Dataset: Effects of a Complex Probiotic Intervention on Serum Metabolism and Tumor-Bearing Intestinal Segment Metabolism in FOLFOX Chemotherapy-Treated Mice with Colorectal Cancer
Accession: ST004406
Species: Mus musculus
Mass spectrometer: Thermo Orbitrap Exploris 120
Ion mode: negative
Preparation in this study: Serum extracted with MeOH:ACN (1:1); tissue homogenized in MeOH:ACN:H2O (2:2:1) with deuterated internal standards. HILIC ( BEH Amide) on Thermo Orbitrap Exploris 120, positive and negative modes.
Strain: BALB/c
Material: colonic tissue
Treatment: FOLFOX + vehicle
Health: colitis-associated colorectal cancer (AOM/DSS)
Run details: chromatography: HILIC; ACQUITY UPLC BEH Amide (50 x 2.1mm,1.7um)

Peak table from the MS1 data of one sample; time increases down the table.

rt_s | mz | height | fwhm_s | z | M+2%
10 | 232.978 | 1.5e5 | 12 | - | -
12 | 248.972 | 7.1e5 | 4 | - | -
13 | 378.155 | 7.1e5 | 5 | - | -
13 | 217.052 | 5.2e5 | 3 | - | -
14 | 479.282 | 9.2e5 | 2 | - | -
14 | 307.157 | 8.3e5 | 2 | - | -
14 | 425.256 | 7.7e5 | 2 | - | -
14 | 423.180 | 6.4e5 | 3 | - | -
14 | 183.004 | 5.7e5 | 3 | - | -
15 | 409.144 | 8.4e5 | 3 | - | -
15 | 409.165 | 7.7e5 | 3 | - | -
15 | 349.001 | 6.2e5 | 3 | - | -
15 | 250.144 | 5.8e5 | 6 | - | -
15 | 349.204 | 5.4e5 | 3 | - | -
15 | 441.250 | 3.4e5 | 3 | - | -
15 | 283.109 | 9.0e5 | 4 | - | -
15 | 295.136 | 7.9e5 | 4 | - | -
15 | 249.957 | 2.2e5 | 4 | - | -
16 | 203.001 | 8.5e5 | 3 | - | -
16 | 521.080 | 8.3e5 | 4 | - | -
16 | 399.183 | 6.9e5 | 3 | - | -
17 | 257.138 | 8.6e5 | 5 | - | -
17 | 233.011 | 7.6e5 | 4 | - | -
17 | 226.995 | 3.2e5 | 4 | - | -
17 | 665.353 | 8.2e5 | 3 | - | -
17 | 167.143 | 5.7e5 | 3 | - | -
17 | 736.491 | 5.4e5 | 4 | - | -
17 | 321.062 | 2.7e5 | 5 | - | -
19 | 734.476 | 9.3e5 | 5 | - | -
19 | 712.492 | 9.3e5 | 4 | - | -
19 | 365.233 | 8.3e5 | 3 | - | -
19 | 791.537 | 8.2e5 | 3 | - | -
19 | 218.045 | 7.9e5 | 5 | - | -
19 | 279.028 | 6.9e5 | 5 | - | -
19 | 217.061 | 6.7e5 | 9 | - | -
19 | 760.489 | 5.4e5 | 7 | - | -
19 | 367.240 | 4.5e5 | 3 | - | -
19 | 416.239 | 4.1e5 | 3 | - | -
19 | 80.965 | 3.7e5 | 6 | - | -
20 | 578.346 | 8.7e5 | 3 | - | -
20 | 590.520 | 7.2e5 | 3 | - | -
20 | 70.312 | 6.4e5 | 3 | - | -
20 | 453.247 | 5.8e5 | 2 | - | -
20 | 646.431 | 5.0e5 | 3 | - | -
21 | 487.289 | 8.5e5 | 3 | - | -
21 | 343.263 | 7.2e5 | 3 | - | -
21 | 623.442 | 5.0e5 | 3 | - | -
21 | 345.280 | 3.6e5 | 3 | - | -
21 | 758.474 | 3.5e5 | 10 | - | -
21 | 365.266 | 9.1e5 | 5 | - | -
21 | 317.248 | 8.2e5 | 5 | - | -
21 | 557.453 | 8.0e5 | 3 | 1 | -
21 | 411.214 | 7.8e5 | 3 | - | -
21 | 366.224 | 7.6e5 | 3 | - | -
21 | 405.226 | 6.8e5 | 4 | - | -
21 | 206.081 | 6.3e5 | 3 | - | -
21 | 509.456 | 5.9e5 | 3 | - | -
21 | 246.074 | 5.9e5 | 5 | - | -
21 | 137.010 | 5.7e5 | 8 | - | -
21 | 387.213 | 5.1e5 | 3 | - | -
21 | 134.894 | 4.3e5 | 9 | - | -
21 | 382.199 | 4.1e5 | 3 | - | -
21 | 597.427 | 4.1e5 | 3 | - | -
21 | 111.947 | 3.0e5 | 11 | - | -
21 | 433.845 | 2.5e5 | 3 | - | -
22 | 353.208 | 9.2e5 | 5 | - | -
22 | 425.208 | 9.1e5 | 4 | - | -
22 | 283.056 | 8.0e5 | 3 | - | -
22 | 401.209 | 6.2e5 | 3 | - | -
22 | 381.240 | 3.8e5 | 4 | - | -
23 | 117.019 | 8.0e5 | 3 | - | -
23 | 225.007 | 7.5e5 | 3 | - | -
23 | 741.505 | 6.4e5 | 9 | 1 | -
23 | 213.185 | 6.0e5 | 7 | - | -
23 | 160.024 | 5.2e5 | 3 | - | -
23 | 429.284 | 5.1e5 | 3 | - | -
23 | 475.265 | 3.3e5 | 10 | - | -
23 | 323.232 | 3.0e5 | 3 | - | -
23 | 175.051 | 9.4e5 | 7 | - | -
23 | 162.055 | 8.8e5 | 4 | - | -
23 | 743.520 | 8.6e5 | 13 | 1 | -
23 | 101.024 | 6.4e5 | 44 | - | -
23 | 404.203 | 5.8e5 | 3 | - | -
23 | 341.210 | 5.0e5 | 4 | - | -
23 | 780.518 | 3.7e5 | 3 | - | -
23 | 106.041 | 2.8e5 | 9 | - | -
23 | 804.516 | 2.1e5 | 7 | - | -
24 | 253.045 | 8.5e5 | 3 | - | -
24 | 401.230 | 8.4e5 | 3 | - | -
24 | 790.504 | 6.8e5 | 11 | - | -
24 | 881.515 | 5.5e5 | 3 | - | -
24 | 251.103 | 5.2e5 | 2 | - | -
24 | 496.245 | 5.2e5 | 13 | - | -
24 | 266.041 | 4.2e5 | 3 | - | -
24 | 811.547 | 2.8e5 | 4 | - | -
24 | 185.035 | 1.7e5 | 5 | - | -
25 | 832.495 | 7.8e5 | 3 | - | -
25 | 759.515 | 6.8e5 | 9 | 1 | -
25 | 303.196 | 6.2e5 | 5 | - | -
25 | 859.531 | 4.9e5 | 4 | 1 | -
25 | 857.515 | 3.7e5 | 4 | - | -
25 | 335.221 | 9.4e5 | 5 | 1 | -
25 | 375.178 | 5.6e5 | 2 | - | -
25 | 170.035 | 4.7e5 | 14 | - | -
25 | 393.203 | 4.7e5 | 3 | - | -
25 | 855.498 | 3.6e5 | 3 | - | -
25 | 831.500 | 3.1e5 | 3 | - | -
25 | 95.025 | 2.7e5 | 3 | - | -
25 | 363.214 | 2.5e5 | 3 | - | -
25 | 227.164 | 2.5e5 | 3 | - | -
26 | 449.266 | 8.7e5 | 2 | - | -
26 | 179.038 | 5.9e5 | 4 | - | -
26 | 187.133 | 5.7e5 | 3 | - | -
26 | 445.188 | 5.1e5 | 5 | - | -
26 | 261.185 | 3.9e5 | 3 | - | -
26 | 447.250 | 2.7e5 | 3 | - | -
26 | 167.107 | 2.7e5 | 5 | - | -
26 | 418.087 | 1.9e5 | 5 | - | -
26 | 294.072 | 1.7e5 | 5 | - | -
26 | 312.171 | 1.4e5 | 6 | - | -
26 | 166.014 | 1.2e5 | 4 | - | -
27 | 111.008 | 8.1e5 | 5 | - | -
27 | 193.107 | 7.8e5 | 2 | - | -
27 | 154.947 | 7.6e5 | 9 | - | -
27 | 423.250 | 6.6e5 | 2 | - | -
27 | 529.282 | 5.0e5 | 3 | - | -
27 | 204.029 | 5.0e5 | 7 | - | -
27 | 208.985 | 3.9e5 | 5 | - | -
27 | 240.074 | 3.4e5 | 3 | - | -
27 | 119.017 | 3.3e5 | 12 | - | -
27 | 164.035 | 2.9e5 | 3 | - | -
27 | 119.947 | 2.9e5 | 9 | - | -
27 | 76.970 | 2.6e5 | 7 | - | -
27 | 146.024 | 1.6e5 | 37 | - | -
27 | 340.117 | 5.5e5 | 3 | - | -
27 | 311.222 | 3.9e5 | 5 | - | -
27 | 101.980 | 3.8e5 | 11 | - | -
27 | 237.149 | 3.3e5 | 2 | - | -
27 | 298.057 | 2.6e5 | 4 | - | -
27 | 255.011 | 2.6e5 | 5 | - | -
27 | 437.303 | 2.2e5 | 3 | - | -
27 | 83.013 | 1.6e5 | 9 | - | -
27 | 181.010 | 1.3e5 | 5 | - | -
27 | 100.012 | 1.1e5 | 12 | - | -
27 | 257.986 | 1.1e5 | 4 | - | -
28 | 178.843 | 4.0e5 | 2 | - | -
28 | 163.896 | 4.0e5 | 3 | - | -
28 | 272.943 | 3.8e5 | 3 | - | -
28 | 270.945 | 3.7e5 | 3 | - | -
28 | 155.107 | 3.3e5 | 3 | - | -
28 | 165.894 | 3.1e5 | 3 | - | -
28 | 456.088 | 1.4e5 | 4 | - | -
28 | 253.180 | 1.3e5 | 3 | - | -
28 | 130.022 | 1.3e5 | 9 | - | -
28 | 137.996 | 1.2e5 | 5 | - | -
28 | 521.249 | 9.8e4 | 3 | - | -
29 | 265.180 | 9.6e5 | 3 | 1 | -
29 | 409.271 | 9.3e5 | 3 | 1 | -
29 | 474.261 | 9.0e5 | 23 | - | -
29 | 140.986 | 8.2e5 | 33 | - | -
29 | 361.066 | 7.2e5 | 3 | - | -
29 | 144.045 | 5.0e5 | 8 | - | -
29 | 173.118 | 5.0e5 | 3 | - | -
29 | 297.133 | 2.7e5 | 3 | - | -
29 | 498.261 | 1.2e5 | 4 | - | -
29 | 189.030 | 1.2e5 | 40 | - | -
29 | 248.017 | 1.1e5 | 3 | - | -
29 | 166.983 | 1.1e5 | 3 | - | -
29 | 172.957 | 8.9e5 | 8 | - | -
29 | 97.040 | 4.7e5 | 15 | - | -
29 | 130.014 | 4.3e5 | 9 | - | -
29 | 231.942 | 2.5e5 | 11 | - | -
29 | 236.991 | 2.1e5 | 7 | - | -
29 | 417.871 | 2.0e5 | 5 | - | -
29 | 101.060 | 1.7e5 | 6 | - | -
29 | 449.819 | 1.7e5 | 5 | - | -
29 | 313.237 | 1.7e5 | 10 | - | -
29 | 243.898 | 1.6e5 | 5 | - | -
29 | 219.977 | 1.6e5 | 9 | - | -
29 | 176.983 | 1.5e5 | 5 | - | -
29 | 518.822 | 1.5e5 | 5 | - | -
29 | 262.954 | 1.4e5 | 4 | - | -
29 | 196.993 | 1.3e5 | 5 | - | -
29 | 225.926 | 1.3e5 | 5 | - | -
29 | 121.944 | 1.2e5 | 4 | - | -
29 | 161.913 | 1.2e5 | 8 | - | -
29 | 193.009 | 1.1e5 | 3 | - | -
29 | 332.894 | 1.1e5 | 4 | - | -
29 | 194.990 | 1.0e5 | 3 | - | -
29 | 112.999 | 1.0e5 | 3 | - | -
30 | 200.001 | 2.5e5 | 3 | - | -
30 | 433.845 | 2.4e5 | 5 | - | -
30 | 211.133 | 2.1e5 | 9 | - | -
30 | 448.245 | 2.1e5 | 17 | - | -
30 | 255.070 | 1.9e5 | 3 | - | -
30 | 223.020 | 1.6e5 | 7 | - | -
30 | 254.960 | 1.5e5 | 5 | - | -
30 | 561.253 | 1.3e5 | 3 | - | -
30 | 279.613 | 1.3e5 | 5 | - | -
30 | 135.920 | 9.6e4 | 3 | - | -
30 | 228.993 | 8.3e4 | 3 | - | -
31 | 210.007 | 5.1e5 | 3 | - | -
31 | 433.219 | 4.9e5 | 2 | - | -
31 | 387.193 | 4.2e5 | 2 | - | -
31 | 126.038 | 3.6e5 | 3 | - | -
31 | 211.035 | 3.1e5 | 4 | - | -
31 | 147.066 | 2.7e5 | 3 | - | -
31 | 315.195 | 1.6e5 | 3 | - | -
31 | 898.543 | 1.4e5 | 7 | - | -
31 | 349.201 | 7.7e5 | 3 | - | -
31 | 541.227 | 5.8e5 | 3 | - | -
31 | 412.196 | 4.1e5 | 3 | - | -
31 | 563.209 | 3.1e5 | 3 | - | -
31 | 423.236 | 2.0e5 | 4 | - | -
31 | 135.945 | 9.3e4 | 6 | - | -
32 | 135.029 | 9.5e5 | 3 | - | -
32 | 818.972 | 9.1e5 | 2 | - | -
32 | 214.995 | 7.5e5 | 3 | - | -
32 | 132.074 | 7.4e5 | 19 | - | -
32 | 239.016 | 6.8e5 | 3 | - | -
32 | 254.990 | 5.6e5 | 3 | - | -
32 | 664.271 | 5.4e5 | 3 | - | -
32 | 271.006 | 5.3e5 | 3 | - | -
32 | 226.959 | 5.3e5 | 3 | - | -
32 | 251.999 | 4.7e5 | 4 | - | -
32 | 955.515 | 4.5e5 | 2 | - | -
32 | 198.933 | 4.1e5 | 3 | - | -
32 | 498.973 | 3.9e5 | 3 | - | -
32 | 482.999 | 3.7e5 | 3 | - | -
32 | 181.011 | 3.6e5 | 4 | - | -
32 | 216.944 | 3.1e5 | 3 | - | -
32 | 952.512 | 2.8e5 | 3 | - | -
32 | 286.934 | 2.8e5 | 3 | - | -
32 | 551.077 | 2.8e5 | 3 | - | -
32 | 157.011 | 2.5e5 | 3 | - | -
32 | 168.954 | 2.3e5 | 3 | - | -
32 | 196.985 | 2.2e5 | 5 | - | -
32 | 976.515 | 2.1e5 | 3 | - | -
32 | 91.028 | 1.7e5 | 3 | - | -
32 | 159.102 | 1.7e5 | 3 | - | -
32 | 89.020 | 1.7e5 | 3 | - | -
32 | 275.007 | 1.5e5 | 3 | - | -
32 | 348.956 | 1.5e5 | 3 | - | -
32 | 171.027 | 1.3e5 | 3 | - | -
32 | 114.936 | 1.2e5 | 10 | - | -
33 | 538.082 | 8.7e5 | 2 | - | -
33 | 485.973 | 7.4e5 | 4 | - | -
33 | 217.970 | 6.1e5 | 4 | - | -
33 | 175.024 | 4.8e5 | 3 | - | -
33 | 713.940 | 4.5e5 | 3 | - | -
33 | 438.952 | 4.0e5 | 3 | - | -
33 | 729.914 | 3.7e5 | 3 | - | -
33 | 151.006 | 2.5e5 | 3 | - | -
33 | 697.966 | 2.0e5 | 3 | - | -
33 | 311.936 | 1.7e5 | 3 | - | -
33 | 270.993 | 1.3e5 | 3 | - | -
33 | 130.059 | 6.1e5 | 13 | - | -
33 | 687.176 | 5.8e5 | 3 | - | -
33 | 174.055 | 4.6e5 | 3 | - | -
33 | 273.981 | 4.3e5 | 5 | - | -
33 | 159.965 | 3.9e5 | 5 | - | -
33 | 262.095 | 2.6e5 | 3 | - | -
33 | 602.898 | 2.6e5 | 3 | - | -
33 | 281.024 | 2.3e5 | 3 | - | -
33 | 197.007 | 2.1e5 | 5 | - | -
34 | 187.133 | 4.0e5 | 3 | - | -
34 | 183.006 | 2.0e5 | 4 | - | -
34 | 496.271 | 1.8e5 | 7 | - | -
35 | 113.024 | 8.3e5 | 3 | - | -
35 | 915.547 | 5.3e5 | 3 | - | -
35 | 156.066 | 3.0e5 | 8 | - | -
35 | 440.227 | 1.7e5 | 11 | - | -
35 | 187.097 | 1.2e5 | 5 | - | -
35 | 998.593 | 7.9e5 | 3 | - | -
35 | 827.553 | 7.3e5 | 2 | 1 | -
35 | 912.573 | 6.4e5 | 3 | - | -
35 | 954.569 | 3.3e5 | 3 | - | -
35 | 874.593 | 2.6e5 | 3 | - | -
35 | 826.555 | 2.5e5 | 5 | - | -
35 | 356.102 | 2.4e5 | 3 | - | -
35 | 185.118 | 2.3e5 | 7 | - | -
35 | 417.320 | 1.0e5 | 9 | - | -
35 | 478.263 | 9.5e4 | 5 | - | -
36 | 96.512 | 7.6e5 | 3 | - | -
36 | 896.636 | 7.1e5 | 3 | - | -
36 | 209.031 | 6.5e5 | 3 | - | -
36 | 145.086 | 5.4e5 | 3 | - | -
36 | 855.585 | 5.1e5 | 3 | 1 | -
36 | 760.525 | 5.0e5 | 3 | - | -
36 | 85.837 | 4.6e5 | 2 | - | -
36 | 239.057 | 4.4e5 | 7 | - | -
36 | 96.624 | 3.8e5 | 3 | - | -
36 | 142.050 | 1.2e5 | 10 | - | -
36 | 174.043 | 9.4e4 | 6 | - | -
37 | 736.525 | 8.1e5 | 2 | 1 | -
37 | 778.571 | 6.7e5 | 3 | 1 | -
37 | 867.548 | 5.5e5 | 3 | - | -
37 | 854.583 | 5.4e5 | 3 | - | -
37 | 83.170 | 5.3e5 | 3 | - | -
37 | 83.058 | 4.5e5 | 2 | - | -
37 | 128.035 | 4.5e5 | 4 | - | -
37 | 285.062 | 4.0e5 | 8 | - | -
37 | 282.062 | 3.7e5 | 7 | - | -
37 | 970.561 | 3.7e5 | 3 | 1 | -
37 | 234.063 | 3.4e5 | 3 | - | -
37 | 173.118 | 3.4e5 | 3 | - | -
37 | 83.394 | 2.6e5 | 3 | - | -
37 | 499.245 | 2.6e5 | 8 | - | -
37 | 523.244 | 2.2e5 | 9 | - | -
37 | 213.112 | 2.1e5 | 3 | - | -
37 | 172.051 | 1.4e5 | 13 | - | -
37 | 367.211 | 1.3e5 | 9 | - | -
37 | 475.244 | 1.2e5 | 10 | - | -
37 | 497.248 | 8.5e4 | 4 | - | -
37 | 93.398 | 7.8e5 | 3 | - | -
37 | 720.494 | 5.9e5 | 3 | 1 | -
37 | 828.609 | 5.6e5 | 3 | - | -
37 | 838.556 | 5.5e5 | 3 | 1 | -
37 | 80.391 | 4.2e5 | 3 | - | -
37 | 173.035 | 3.9e5 | 29 | - | -
37 | 800.580 | 3.8e5 | 3 | 1 | -
37 | 93.509 | 3.7e5 | 3 | - | -
37 | 872.635 | 3.4e5 | 2 | - | -
37 | 477.260 | 3.1e5 | 9 | - | -
37 | 913.553 | 2.9e5 | 3 | - | -
37 | 206.066 | 2.3e5 | 5 | - | -
37 | 219.175 | 2.3e5 | 44 | - | -
37 | 199.133 | 2.3e5 | 4 | - | -
37 | 972.576 | 2.3e5 | 3 | 1 | -
37 | 183.102 | 2.2e5 | 3 | - | -
37 | 161.045 | 2.2e5 | 41 | - | -
37 | 708.495 | 2.1e5 | 3 | - | -
37 | 974.593 | 2.0e5 | 3 | - | -
37 | 87.838 | 1.9e5 | 3 | - | -
37 | 260.034 | 1.9e5 | 9 | - | -
37 | 313.077 | 1.7e5 | 9 | - | -
37 | 247.071 | 1.5e5 | 7 | - | -
37 | 480.279 | 1.5e5 | 32 | - | -
37 | 381.263 | 1.2e5 | 5 | - | -
37 | 250.144 | 1.2e5 | 29 | - | -
37 | 813.536 | 1.0e5 | 3 | - | -
37 | 646.363 | 9.6e4 | 4 | - | -
38 | 794.574 | 6.4e5 | 5 | - | -
38 | 335.222 | 4.8e5 | 5 | - | -
38 | 233.117 | 4.0e5 | 4 | - | -
38 | 93.622 | 3.9e5 | 3 | - | -
38 | 93.845 | 3.9e5 | 3 | - | -
38 | 83.025 | 3.7e5 | 35 | - | -
38 | 830.586 | 3.4e5 | 4 | - | -
38 | 85.171 | 3.0e5 | 3 | - | -
38 | 832.603 | 2.5e5 | 4 | - | -
38 | 146.045 | 2.3e5 | 3 | - | -
38 | 202.090 | 2.2e5 | 3 | - | -
38 | 641.088 | 2.1e5 | 13 | - | -
38 | 694.479 | 2.1e5 | 2 | - | -
38 | 85.283 | 1.4e5 | 3 | - | -
38 | 126.019 | 1.0e5 | 24 | - | -
39 | 802.596 | 7.2e5 | 4 | 1 | -
39 | 90.955 | 6.8e5 | 4 | - | -
39 | 91.066 | 3.1e5 | 3 | - | -
39 | 103.035 | 2.6e5 | 29 | - | -
39 | 300.038 | 2.3e5 | 9 | - | -
39 | 84.723 | 2.2e5 | 3 | - | -
39 | 109.040 | 2.0e5 | 31 | - | -
39 | 393.227 | 1.6e5 | 21 | - | -
39 | 189.113 | 1.3e5 | 4 | - | -
39 | 74.024 | 1.3e5 | 36 | - | -
39 | 829.530 | 1.2e5 | 11 | - | -
39 | 241.045 | 1.1e5 | 34 | - | -
39 | 533.287 | 5.5e5 | 3 | - | -
39 | 90.842 | 4.2e5 | 3 | - | -
39 | 804.570 | 4.0e5 | 5 | 1 | -
39 | 535.302 | 3.8e5 | 3 | - | -
39 | 633.859 | 3.4e5 | 4 | 2 | -
39 | 401.239 | 3.3e5 | 3 | - | -
39 | 948.578 | 2.8e5 | 6 | 1 | -
39 | 339.057 | 2.6e5 | 3 | - | -
39 | 451.088 | 1.1e5 | 3 | - | -
39 | 541.255 | 9.1e4 | 14 | - | -
40 | 479.276 | 5.5e5 | 33 | - | -
40 | 103.003 | 5.2e5 | 7 | - | -
40 | 162.055 | 3.6e5 | 8 | - | -
40 | 946.562 | 3.3e5 | 5 | 1 | -
40 | 736.489 | 2.9e5 | 3 | - | -
40 | 391.189 | 2.8e5 | 3 | - | -
40 | 802.551 | 2.7e5 | 4 | 1 | -
40 | 242.056 | 2.5e5 | 15 | - | -
40 | 914.548 | 2.4e5 | 10 | - | -
40 | 900.597 | 2.4e5 | 7 | 1 | -
40 | 916.567 | 1.9e5 | 5 | - | -
40 | 862.576 | 1.8e5 | 3 | - | -
40 | 112.003 | 1.8e5 | 39 | - | -
40 | 82.505 | 1.8e5 | 3 | - | -
40 | 87.840 | 1.6e5 | 4 | - | -
40 | 82.057 | 1.4e5 | 3 | - | -
40 | 294.046 | 1.2e5 | 7 | - | -
40 | 599.498 | 1.1e5 | 7 | - | -
40 | 241.216 | 1.1e5 | 28 | - | -
40 | 105.019 | 1.1e5 | 5 | - | -
40 | 278.066 | 1.1e5 | 3 | - | -
